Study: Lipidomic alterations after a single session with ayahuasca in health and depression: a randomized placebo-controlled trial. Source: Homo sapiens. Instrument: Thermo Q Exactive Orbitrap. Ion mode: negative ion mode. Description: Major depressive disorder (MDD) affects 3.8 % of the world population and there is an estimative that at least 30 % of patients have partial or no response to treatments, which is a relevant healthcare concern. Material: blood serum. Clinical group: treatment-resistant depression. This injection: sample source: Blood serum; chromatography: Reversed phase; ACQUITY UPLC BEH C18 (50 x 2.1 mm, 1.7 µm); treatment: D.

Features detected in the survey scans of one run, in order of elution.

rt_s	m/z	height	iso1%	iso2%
546	442.285	1.8e5	-	-
546	336.910	1.8e5	-	-
546	442.979	1.7e5	-	-
546	118.918	1.6e5	-	-
546	285.207	1.6e5	-	-
546	227.093	1.5e5	-	-
546	141.023	3.3e5	-	-
546	621.262	2.4e5	-	-
546	239.094	1.8e5	-	-
546	549.295	1.7e5	-	-
546	345.192	1.4e5	-	-
547	558.301	2.7e5	-	-
547	396.983	2.3e5	-	-
547	577.521	2.0e5	-	-
547	356.965	1.5e5	-	-
547	231.087	1.0e5	-	-
548	563.276	4.7e5	-	-
548	391.306	2.5e5	-	-
548	839.575	2.1e5	-	-
548	389.182	1.8e5	-	-
548	403.197	1.6e5	-	-
548	200.945	1.6e5	-	-
548	156.998	1.6e5	-	-
549	137.027	3.6e5	-	-
549	597.218	2.3e5	-	-
549	364.985	1.8e5	-	-
549	407.294	1.6e5	-	-
549	327.145	1.5e5	-	-
549	343.176	1.4e5	-	-
549	323.221	1.2e5	-	-
549	548.314	3.5e5	-	-
549	141.011	3.2e5	-	-
549	365.342	2.2e5	-	-
549	112.982	1.6e5	-	-
550	445.267	3.6e5	-	-
550	517.279	2.2e5	-	-
550	327.254	2.0e5	-	-
551	614.984	1.9e5	-	-
551	345.155	1.9e5	-	-
551	694.301	1.7e5	-	-
